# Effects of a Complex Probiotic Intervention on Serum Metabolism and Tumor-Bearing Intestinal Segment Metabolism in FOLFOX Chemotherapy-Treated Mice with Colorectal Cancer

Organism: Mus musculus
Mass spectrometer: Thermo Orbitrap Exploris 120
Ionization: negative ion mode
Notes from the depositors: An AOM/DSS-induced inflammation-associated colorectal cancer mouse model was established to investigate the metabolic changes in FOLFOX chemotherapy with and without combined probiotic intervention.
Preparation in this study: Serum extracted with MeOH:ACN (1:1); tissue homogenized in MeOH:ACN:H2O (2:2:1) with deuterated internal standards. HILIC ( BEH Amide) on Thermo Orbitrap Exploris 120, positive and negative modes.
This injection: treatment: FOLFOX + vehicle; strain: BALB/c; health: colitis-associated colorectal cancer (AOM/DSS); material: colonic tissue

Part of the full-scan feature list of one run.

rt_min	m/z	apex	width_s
1.77	217.002	2.7e6	24
1.77	467.299	2.2e6	5
1.78	462.297	3.1e7	5
1.78	101.024	2.3e7	19
1.78	464.313	1.7e7	5
1.78	105.037	1.0e7	8
1.78	388.178	3.0e6	6
1.79	883.530	5.9e6	4
1.80	885.546	2.0e7	4
1.80	272.095	2.9e6	5
1.81	977.586	5.5e6	4
1.81	596.285	3.3e6	5
1.81	1051.553	2.4e6	5
1.81	1067.528	2.0e6	5
1.81	612.258	2.0e6	5
1.82	514.281	1.6e9	4
1.82	1029.571	6.9e7	3
1.82	517.280	2.1e7	4
1.82	777.381	1.3e7	5
1.82	105.037	6.9e6	4
1.82	857.514	5.1e6	4
1.82	128.572	3.0e6	4
1.82	74.035	1.7e6	2
1.83	951.571	5.2e6	4
1.83	460.281	4.9e6	5
1.84	666.314	1.1e8	3
1.84	436.281	3.0e7	5
1.84	810.525	5.4e6	3
1.84	74.035	5.2e6	2
1.84	834.524	4.1e6	5
1.86	588.314	7.7e6	3
1.86	1037.643	6.6e6	4
1.86	861.545	2.8e6	3
1.86	859.529	2.8e6	4
1.87	151.025	2.5e8	5
1.87	98.024	3.3e7	5
1.87	103.035	1.6e7	3
1.87	674.387	8.6e6	3
1.87	105.037	8.4e6	4
1.87	108.020	3.9e6	5
